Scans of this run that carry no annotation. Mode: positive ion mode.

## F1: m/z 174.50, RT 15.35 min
149.0228	100
158.1534	98
135.0452	52
158.1003	32
165.0868	31
105.0708	30
159.0777	28
171.1099	28
135.0992	28
117.0551	27
162.1119	27
164.1374	25
112.8947	25
154.1302	24

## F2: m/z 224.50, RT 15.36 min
205.1553	100
214.2497	96
149.0197	96
165.0517	34
91.0519	32
159.0635	30
119.0495	26
214.0866	26
220.1809	23
93.0699	23
177.0495	23
177.1294	21
222.1095	21
95.0834	20

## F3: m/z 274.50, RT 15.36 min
149.0220	100
256.2994	24
150.0253	13
205.0848	7
121.0276	5
257.3027	5
262.2513	4
250.2539	4
57.0686	4
201.0489	3

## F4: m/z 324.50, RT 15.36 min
312.3287	100
279.2331	87
314.3441	81
98.9846	57
174.9932	30
307.2510	28
112.8966	28
311.1988	23
251.0026	20
277.2194	20
320.2549	20
313.3291	18
318.2764	18
297.2439	18

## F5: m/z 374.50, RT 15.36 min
268.2645	100
353.2089	53
358.2927	49
354.2370	43
351.1931	32
149.0243	27
355.2477	25
269.2688	23
105.0694	22
119.0501	21
355.0674	18
267.0017	16
357.2809	16
367.1987	14

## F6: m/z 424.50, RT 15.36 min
409.1599	100
409.2779	34
267.1224	28
119.0475	26
415.2776	26
411.2783	26
410.1660	22
387.1763	18
393.2782	16
357.2800	16
417.2066	16
355.2621	15
410.2896	15
421.2255	14

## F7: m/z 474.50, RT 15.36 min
299.1372	100
287.1378	65
429.2963	64
184.0717	45
341.0154	40
445.1198	39
468.3033	37
429.0838	26
444.1558	21
194.0783	20
430.3005	19
446.1193	18
300.1396	18
288.1414	17

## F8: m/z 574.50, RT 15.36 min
569.1940	100
563.3393	52
567.1682	49
556.1301	47
553.3029	43
566.2319	42
383.3175	41
566.3808	41
365.3060	40
571.3337	37
551.2549	36
552.2200	35
568.1458	35
357.2812	35

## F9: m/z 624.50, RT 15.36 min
610.1816	100
355.0697	67
615.3044	64
611.1805	61
612.1787	57
298.2733	38
613.3215	33
611.3298	27
601.3165	27
356.0732	26
377.3041	24
280.2686	23
621.2095	22
614.3224	22

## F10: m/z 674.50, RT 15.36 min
298.2728	100
280.2610	93
651.3696	35
658.3765	29
665.2756	24
281.2626	20
654.3891	20
299.2784	19
652.3982	19
669.2627	19
657.3399	17
429.0860	16
664.1661	16
661.3489	16

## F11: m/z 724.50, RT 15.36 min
719.3695	100
713.4041	86
425.1360	85
409.1654	83
708.4186	73
184.0750	67
703.5791	63
722.4189	55
701.3499	54
711.4408	53
717.3396	52
710.4139	50
298.2784	45
704.5417	43

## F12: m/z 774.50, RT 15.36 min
758.2244	100
409.1667	85
759.2288	83
769.5186	55
772.5344	55
771.3897	52
770.4929	51
760.2163	44
769.4363	42
298.2737	42
755.4084	40
762.4057	40
757.3600	39
750.4940	37

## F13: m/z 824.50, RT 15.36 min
425.1386	100
815.4390	85
807.5209	61
804.4659	60
811.2900	55
805.4169	51
812.3669	51
818.4483	51
817.4760	47
817.5588	45
808.8530	45
426.1392	44
811.5879	43
819.4633	39

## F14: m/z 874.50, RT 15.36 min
855.4730	100
120.0798	84
871.4096	73
872.2606	60
854.3876	60
863.4108	60
864.3028	58
678.3925	57
859.4145	53
871.5383	51
866.2425	51
740.3698	49
702.3508	48
869.3724	47

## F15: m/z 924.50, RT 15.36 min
914.5154	100
416.2059	96
912.4927	86
909.4266	77
901.4354	76
702.3348	74
922.0410	70
917.3751	66
907.4464	65
902.5120	62
921.4595	61
920.9080	61
915.4892	61
916.9915	60

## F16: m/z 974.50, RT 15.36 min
972.1148	100
416.2151	90
971.6619	90
702.3470	85
972.4026	79
120.0832	78
972.5508	74
953.4974	71
954.3771	71
953.3576	71
958.1246	65
398.2041	57
972.2938	55
708.3385	54

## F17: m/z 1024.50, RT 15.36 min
416.2114	100
1008.5124	47
1015.4424	46
417.2197	45
1010.1375	43
1009.5876	43
1011.3867	43
702.3307	39
1002.6383	37
574.2738	36
120.0813	35
1022.7078	35
270.1465	35
248.1258	34

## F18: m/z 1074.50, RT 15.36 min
416.2138	100
1053.4912	61
288.1599	53
1063.4426	48
1052.5500	44
702.3638	44
1072.6759	42
1063.1295	37
454.1705	36
1066.2970	36
1066.1602	36
1055.1445	36
1067.5375	36
1057.4277	36

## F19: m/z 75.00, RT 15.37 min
59.0500	100
69.0456	25
53.0030	11
61.0403	10
60.0819	9
53.0377	8
55.0552	7
58.0650	7
72.0820	6
65.0360	4
60.0532	4
73.0580	3
67.0362	3

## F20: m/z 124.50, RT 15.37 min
118.0864	100
58.0655	57
59.0504	28
73.0662	23
121.0270	19
72.0808	17
59.0731	16
65.0389	15
108.0780	14
93.0601	10
119.0895	9
67.0545	8
55.0536	8
122.0974	7

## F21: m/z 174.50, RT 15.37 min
158.1529	100
149.0211	85
135.0416	63
163.0385	40
162.1114	32
105.0686	31
91.0526	28
93.0645	27
121.0261	27
84.9578	23
107.0849	23
77.0383	22
119.0869	21
107.0493	20

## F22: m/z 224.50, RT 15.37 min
214.2516	100
149.0232	74
205.1565	62
165.0549	20
141.0004	20
145.1008	18
159.0644	18
211.1643	18
220.1825	18
206.1620	17
175.1437	16
161.0964	16
178.1216	15
177.0582	15

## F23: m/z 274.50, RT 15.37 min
149.0239	100
256.3005	29
150.0265	16
205.0894	7
262.2525	6
250.2557	6
257.3025	5
201.0467	4
270.2892	4
121.0277	3
57.0697	3

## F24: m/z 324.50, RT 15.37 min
279.2339	100
312.3265	77
314.3425	70
98.9841	43
307.2472	41
174.9936	28
277.2241	25
280.2469	22
311.2024	22
251.0022	19
298.2759	17
281.2481	17
121.1027	17
295.2284	16

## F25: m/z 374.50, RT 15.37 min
268.2616	100
353.2072	78
351.1899	64
358.2946	57
354.2308	51
149.0213	42
355.0705	36
355.2407	30
269.2628	21
371.3225	20
105.0682	18
357.2790	17
119.0464	16
266.9968	16

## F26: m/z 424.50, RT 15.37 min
409.1614	100
409.2778	41
410.1632	36
414.2115	26
387.1758	22
267.1220	21
119.0481	18
413.1581	17
410.2841	16
357.2766	16
421.2088	16
415.3177	15
416.3203	15
411.2935	14

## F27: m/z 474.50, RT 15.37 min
299.1388	100
287.1385	87
429.2998	76
445.1215	62
341.0187	51
468.3087	50
184.0726	39
429.0900	38
446.1301	29
194.0834	29
469.3020	28
430.3073	27
444.1576	26
342.0170	20

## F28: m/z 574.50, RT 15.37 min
569.2110	100
566.3752	64
563.3198	56
357.2827	55
556.4155	47
280.2614	46
569.3022	45
298.2763	44
567.1689	42
568.3691	42
572.3068	40
401.3314	38
365.3028	37
553.2664	36

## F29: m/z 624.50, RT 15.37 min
610.1865	100
355.0708	65
611.1831	64
612.1810	56
615.3135	43
280.2629	25
613.3146	25
356.0707	24
298.2735	23
613.1879	22
619.1698	21
621.2181	19
377.3046	19
617.3444	18

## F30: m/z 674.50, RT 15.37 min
298.2715	100
280.2628	80
653.2635	40
652.3771	34
651.3736	29
668.1973	28
429.0899	27
669.2223	22
657.3443	22
659.3436	21
299.2726	20
671.3156	16
663.2127	16
651.3290	15

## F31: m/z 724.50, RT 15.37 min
708.4391	100
701.2832	96
184.0731	90
701.3836	89
706.3744	89
707.4114	87
719.3602	79
715.3684	71
425.1360	70
298.2729	68
711.4240	67
703.5919	63
713.3713	62
717.4529	58

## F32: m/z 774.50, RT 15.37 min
409.1592	100
758.2179	92
759.2135	71
760.2373	62
769.3403	57
755.4043	49
763.3778	43
771.4166	42
298.2775	39
754.4241	39
756.4447	34
761.4664	33
755.3538	32
768.5297	31

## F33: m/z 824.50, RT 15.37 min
425.1326	100
803.4229	44
806.4872	43
814.5349	42
815.4273	36
812.4676	36
811.4855	32
813.4793	32
821.4277	31
806.3409	31
810.3651	30
808.3000	30
805.3819	28
809.3216	26

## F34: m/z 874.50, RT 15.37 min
856.4128	100
852.4409	96
854.7028	83
862.5060	80
861.5889	72
859.4823	69
855.1570	66
658.4398	63
856.5284	60
857.3259	58
862.8389	55
853.6420	55
482.1082	54
664.4385	51

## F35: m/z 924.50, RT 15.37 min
910.8076	100
710.3618	61
416.2157	56
915.4384	56
920.2888	56
901.5754	54
910.5297	51
120.0802	51
907.4615	51
897.4921	51
920.5289	49
901.5210	47
921.4949	46
398.2050	46

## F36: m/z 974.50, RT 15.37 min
416.2166	100
968.4066	47
288.1583	46
120.0806	45
957.6268	45
972.0482	45
970.7645	45
966.5188	43
922.1834	42
967.7414	42
971.6003	40
969.0589	40
969.5825	40
398.2046	39

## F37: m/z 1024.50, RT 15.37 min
416.2168	100
702.3431	51
1014.4583	45
417.2216	44
1011.4260	42
1019.0843	42
288.1596	42
1022.0047	40
1009.5594	39
574.2799	38
944.4871	37
1012.0950	37
120.0817	36
1004.9105	36

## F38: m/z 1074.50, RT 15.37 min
416.2132	100
1051.8323	64
1050.7944	54
1057.2731	51
1069.1077	44
1068.1517	44
288.1563	44
1056.5570	41
1052.2543	37
1060.4309	37
1052.0676	37
1062.8019	36
1055.0941	36
1053.0146	35

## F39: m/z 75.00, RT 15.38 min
59.0483	100
69.0435	29
70.0623	17
53.0006	13
60.0519	13
61.0372	13
60.0766	10
65.0379	9
51.0194	6
58.0256	6
72.0811	5
72.0415	5
73.0640	4
61.0273	4

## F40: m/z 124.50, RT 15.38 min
118.0841	100
58.0634	68
59.0482	43
59.0704	28
65.0375	17
73.0623	16
72.0800	15
108.0792	14
122.0922	14
91.0530	13
77.0367	12
119.0854	11
120.0794	10
121.0283	10

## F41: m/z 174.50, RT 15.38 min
158.1537	100
149.0234	66
135.0451	36
107.0491	33
133.0649	31
84.9577	30
165.0842	30
170.0953	26
91.0534	23
134.0820	23
162.1111	23
77.0364	23
157.0998	21
105.0690	21

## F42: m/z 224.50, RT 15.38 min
149.0234	100
205.1595	73
214.2533	72
93.0702	30
220.1845	28
165.0572	27
129.0731	25
219.1762	23
159.0650	21
141.0011	19
177.1290	19
177.0557	18
119.0842	17
95.0851	17

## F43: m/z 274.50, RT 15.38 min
149.0236	100
256.3010	25
150.0256	7
262.2556	6
250.2529	5
205.0887	5
257.3061	5
95.0843	4
201.0488	4
57.0694	4
251.2508	3
119.0508	3
263.2554	3
121.0285	3

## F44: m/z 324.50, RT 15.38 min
279.2280	100
314.3376	77
312.3227	69
98.9820	62
307.2464	42
277.2183	33
315.3422	32
280.2348	30
174.9909	29
112.8927	26
320.2664	23
317.1147	21
281.2453	20
133.0977	18

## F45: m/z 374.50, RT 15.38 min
268.2600	100
353.2039	95
358.2925	76
351.1907	52
354.2231	48
149.0206	46
269.2653	27
119.0477	23
357.2809	22
371.3210	21
367.1954	21
105.0680	20
355.0680	18
355.2045	18

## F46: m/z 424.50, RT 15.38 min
409.1642	100
414.2138	80
409.2764	38
410.1677	33
267.1227	27
119.0481	26
411.2890	24
401.1342	22
387.1831	20
376.2660	19
415.2256	18
417.2873	18
415.3179	17
249.1095	17

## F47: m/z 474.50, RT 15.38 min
429.3008	100
299.1396	74
445.1206	43
287.1391	39
341.0180	36
430.2967	33
184.0720	30
468.3080	29
465.3011	27
446.1282	26
429.0921	25
194.0796	19
444.1617	17
447.3104	14

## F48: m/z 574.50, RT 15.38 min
569.2050	100
553.3052	82
566.2360	53
566.3850	50
567.1669	50
365.3046	50
564.3454	47
559.3482	46
551.2023	45
555.1371	42
401.3217	42
569.3000	41
571.3190	37
563.3274	37

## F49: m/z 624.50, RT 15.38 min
610.1799	100
611.1801	87
355.0652	66
615.3148	52
613.3229	41
612.1818	39
603.3024	32
611.3348	31
616.3179	30
621.2134	26
616.4658	24
613.1816	24
622.2146	22
356.0673	22

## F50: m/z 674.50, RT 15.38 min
280.2634	100
298.2757	82
651.3749	54
669.2037	30
429.0884	30
653.2383	29
659.3663	26
652.3661	25
299.2784	22
661.3625	22
657.3625	21
281.2716	21
341.0166	19
655.3007	18

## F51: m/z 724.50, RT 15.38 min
713.3615	100
703.3875	87
710.4193	70
701.3566	62
708.4189	59
711.4161	57
703.5721	52
718.4550	51
704.4296	50
722.4415	49
184.0732	49
280.2625	48
705.2367	46
701.5801	41

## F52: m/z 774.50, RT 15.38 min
769.3052	100
758.2500	80
409.1588	75
752.3244	74
756.3492	66
761.2291	62
772.5316	59
759.2130	59
759.3975	58
755.4227	58
760.2225	47
768.4643	47
414.2107	46
758.3836	45

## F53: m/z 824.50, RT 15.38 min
425.1389	100
813.5007	59
817.3615	48
804.4474	48
806.4434	43
818.2123	42
801.4510	41
805.1874	40
808.5624	38
804.5574	35
821.4502	32
816.8666	32
426.1417	31
120.0808	31

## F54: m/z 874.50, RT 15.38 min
854.4023	100
854.5396	97
857.5571	94
855.6797	90
856.0244	90
866.6833	88
858.1356	84
678.4111	83
416.2136	79
859.9307	78
870.4946	75
859.3094	71
861.4734	68
860.4667	68

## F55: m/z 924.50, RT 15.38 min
906.2639	100
910.8210	91
918.0582	87
908.2723	85
416.2113	66
907.4963	65
908.7240	65
891.8765	65
910.2458	63
920.5277	61
920.0404	61
920.8275	61
120.0807	61
914.2589	61

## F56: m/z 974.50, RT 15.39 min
416.2134	100
969.6053	62
120.0805	61
702.3341	58
136.0758	57
959.0352	51
965.5061	50
955.4896	48
953.4301	48
953.0267	46
967.9605	45
956.5441	45
951.8113	43
964.5321	41

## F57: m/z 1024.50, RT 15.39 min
416.2119	100
702.3497	46
1009.5344	40
1017.4611	37
1006.7288	36
288.1544	34
1014.3860	30
1006.3174	30
1004.4557	29
1016.6542	28
120.0803	26
1022.7545	26
1021.8531	26
1019.0911	26

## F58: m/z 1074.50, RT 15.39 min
416.2089	100
1052.7621	74
1053.3126	69
1057.6494	64
1052.4045	58
1059.6244	55
1050.9142	53
1056.1162	49
1054.2629	49
288.1522	47
1064.5371	46
1053.5325	44
1059.8514	42
1052.9419	42

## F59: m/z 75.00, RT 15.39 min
59.0478	100
69.0434	23
53.0007	22
51.0227	10
65.0386	10
53.0374	10
60.0480	9
60.0786	9
61.0355	6
50.0152	4
58.8688	4
72.0804	4
55.0507	3
55.0195	3

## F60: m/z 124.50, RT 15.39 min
58.0651	100
118.0859	98
59.0483	28
59.0717	23
121.0277	21
73.0636	20
65.0389	19
108.0779	16
72.0819	14
77.0396	14
109.0085	11
122.0975	10
79.0545	10
91.0547	9

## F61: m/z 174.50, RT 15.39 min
158.1515	100
149.0213	58
135.0463	47
163.0384	39
162.1138	31
105.0709	29
84.9569	26
73.0649	25
155.0948	25
135.1010	24
171.1414	24
170.0993	24
157.0836	20
117.0693	20

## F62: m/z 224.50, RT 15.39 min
214.2555	100
205.1607	97
149.0259	74
220.1819	49
165.0549	30
214.0917	29
93.0714	25
207.1662	24
222.1161	24
215.2554	23
177.0553	22
217.1102	22
159.0686	21
199.1707	19

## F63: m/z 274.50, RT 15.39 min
149.0222	100
256.2973	23
150.0250	10
205.0837	5
257.3024	5
262.2509	4
250.2532	4

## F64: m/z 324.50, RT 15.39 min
279.2301	100
312.3260	77
314.3384	52
307.2430	35
317.1122	28
98.9825	28
318.2722	26
112.8934	25
320.2509	25
277.2191	23
313.3275	22
295.2230	22
174.9910	21
297.2378	21

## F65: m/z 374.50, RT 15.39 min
268.2610	100
358.2938	65
353.2057	62
351.1937	45
354.2273	44
149.0210	32
269.2664	26
302.1852	22
371.3214	20
355.0713	18
119.0477	16
293.1825	16
105.0691	15
359.2986	14

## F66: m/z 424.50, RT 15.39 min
414.2170	100
409.1656	63
415.2206	35
376.2598	28
409.2819	27
267.1226	22
410.1730	17
411.2846	15
119.0496	12
421.3181	12
415.3214	11
417.2121	10
416.2175	10
387.1901	10

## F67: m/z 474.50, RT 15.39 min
429.2999	100
299.1400	77
287.1395	55
341.0157	45
445.1238	44
468.3081	30
430.3020	29
184.0714	29
429.0931	26
469.2953	23
444.1566	22
194.0800	19
447.3092	18
446.1230	16

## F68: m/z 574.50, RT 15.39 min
569.1936	100
556.4188	59
566.3900	53
568.1539	52
571.3439	52
566.2208	49
567.1606	48
365.3015	46
569.2831	42
563.3411	41
562.3305	39
559.3438	37
568.2527	36
564.3423	35

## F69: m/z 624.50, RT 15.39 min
610.1794	100
355.0697	73
611.1827	65
612.1823	61
615.3096	59
613.3235	53
616.4677	29
617.3323	28
356.0752	26
221.0838	26
298.2739	25
621.2094	25
280.2633	24
357.0663	20

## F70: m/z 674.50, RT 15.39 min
298.2748	100
280.2648	91
651.3721	56
429.0901	36
666.4373	28
665.3433	27
281.2684	26
657.3475	24
664.1659	23
652.3774	21
355.0712	20
341.0217	19
299.2762	19
653.2472	19

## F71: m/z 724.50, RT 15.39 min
425.1362	100
409.1609	80
713.3497	79
717.3512	72
703.5737	68
184.0718	60
712.4624	57
711.3530	55
701.3778	54
717.2253	52
715.3470	50
426.1374	50
709.4096	48
298.2717	45

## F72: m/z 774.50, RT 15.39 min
758.2295	100
759.2211	77
409.1603	76
414.2180	65
768.4962	61
753.3779	59
763.4782	50
757.3694	48
770.4521	47
760.2324	45
769.3069	44
770.3187	43
750.4446	39
280.2566	39

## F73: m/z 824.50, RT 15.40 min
425.1342	100
805.4101	44
801.3773	42
816.5739	39
817.5866	32
812.5256	30
613.6205	29
812.4058	27
801.5017	27
819.6180	26
807.9575	26
806.4763	25
702.3251	24
811.4285	23

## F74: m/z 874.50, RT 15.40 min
850.7719	100
859.3813	98
872.4594	95
579.5327	93
870.5012	89
869.3724	89
858.4214	86
851.4558	77
816.4106	75
866.4500	72
859.5029	71
721.3433	71
416.2129	71
120.0793	66

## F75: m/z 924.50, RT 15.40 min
416.2142	100
918.5292	94
912.5463	74
903.6095	71
904.6095	71
902.6232	66
905.4733	64
920.2964	62
922.1854	62
911.9319	62
909.0008	62
702.3521	59
120.0820	58
775.4122	57

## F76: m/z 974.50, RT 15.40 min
416.2122	100
120.0791	65
966.0126	62
970.7161	59
951.4853	57
970.3422	54
961.3506	50
963.5948	50
955.0251	50
702.3490	49
966.1301	47
962.5420	47
969.5404	44
960.1506	43

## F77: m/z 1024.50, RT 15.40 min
416.2122	100
702.3369	62
1009.4147	49
1005.6448	47
1020.7181	44
703.3494	42
1012.5422	42
1004.6361	41
288.1533	41
1006.4989	40
1022.4481	38
1007.9927	38
1019.4592	36
1009.6652	33

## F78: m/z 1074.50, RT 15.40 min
416.2131	100
1053.5607	72
1065.5587	47
288.1574	44
1068.0684	43
1071.5543	43
1059.1321	39
1067.5375	39
1063.5200	39
1061.4137	39
1051.9176	36
1058.5420	36
120.0808	35
1054.7035	35

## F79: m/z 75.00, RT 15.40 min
59.0488	100
69.0425	15
70.0627	13
53.0009	11
56.0476	6
60.0456	5
71.0668	4
60.0798	3
53.0386	3

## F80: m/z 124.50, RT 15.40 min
118.0870	100
58.0654	67
59.0489	31
59.0712	16
67.0532	15
72.0806	15
114.0956	14
121.0309	14
77.0403	10
65.0395	9
73.0643	8
93.0674	7
122.0997	7
91.0555	6

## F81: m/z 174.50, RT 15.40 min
158.1532	100
149.0230	37
135.0456	26
102.0923	26
135.1043	21
162.1120	18
151.1134	17
163.0384	17
161.0944	16
159.1586	15
105.0711	15
73.0649	14
112.8970	12
67.0560	12

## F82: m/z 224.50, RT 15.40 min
214.2512	100
205.1569	94
149.0208	87
159.0624	40
220.1779	36
177.0524	28
165.0537	28
217.1043	27
207.1650	25
222.1116	24
214.0900	21
206.1583	20
215.2555	20
73.0647	20

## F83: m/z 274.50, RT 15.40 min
149.0216	100
256.2988	31
150.0246	11
257.2996	5
205.0863	5
270.2769	5
262.2534	5
250.2508	4
201.0426	4
95.0842	4
57.0690	3

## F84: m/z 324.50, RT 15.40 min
279.2299	100
312.3230	63
314.3362	55
307.2469	45
277.2118	32
280.2331	30
297.2345	24
98.9822	23
112.8941	18
298.2646	17
315.3484	16
174.9904	15
281.2440	14
252.9957	14

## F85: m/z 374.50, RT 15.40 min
358.2946	100
268.2641	97
353.2083	79
351.1930	56
302.1892	44
149.0239	41
354.2175	37
355.2167	26
293.1963	26
355.0728	26
359.3016	23
292.1988	22
209.1255	22
352.1997	19

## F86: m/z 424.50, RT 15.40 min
414.2156	100
415.2203	36
409.1602	32
376.2632	31
409.2808	18
416.2180	12
377.2627	10
401.1378	10
411.2819	10
413.1679	10
267.1244	9
410.1626	8
421.3170	8
119.0495	7

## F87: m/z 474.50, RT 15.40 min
429.2993	100
299.1371	66
287.1363	53
430.2963	43
445.1155	40
341.0157	38
184.0735	31
429.0883	23
444.1569	22
446.1252	22
194.0799	18
468.3119	18
430.0943	17
469.2957	17

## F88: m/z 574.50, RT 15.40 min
569.1961	100
566.3760	53
559.3369	49
571.3105	47
570.1979	47
365.3101	46
556.4218	45
551.2104	42
557.4274	40
401.3254	37
347.2961	37
564.3580	36
553.3508	35
567.1616	35

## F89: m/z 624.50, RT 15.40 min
610.1840	100
355.0732	62
615.3126	57
611.1813	54
612.1807	44
621.2067	33
613.3265	30
616.4601	25
616.3153	21
280.2649	20
221.0853	19
603.3275	19
356.0745	19
611.3107	19

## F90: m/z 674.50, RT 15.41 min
280.2637	100
298.2752	80
651.3721	53
429.0914	36
659.3120	34
651.2847	27
431.0926	27
665.3028	23
657.3663	21
669.2118	21
664.1574	21
652.3903	20
376.2558	19
667.2433	18

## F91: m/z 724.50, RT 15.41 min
409.1689	100
703.3917	91
708.4175	87
703.5714	73
703.3154	71
184.0726	69
715.3350	68
701.3547	60
425.1416	57
701.5582	54
713.3974	51
702.3643	51
711.4374	51
712.4387	51

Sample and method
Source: Homo sapiens
Acquired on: TripleTOF 5600+
Run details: material: serum; clinical group: NASH with hepatocellular carcinoma; method: SWATH positive mode
Study: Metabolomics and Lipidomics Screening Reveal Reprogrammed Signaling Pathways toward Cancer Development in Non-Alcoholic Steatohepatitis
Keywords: NASH, HCC, Cancer, Metabolomics
MassIVE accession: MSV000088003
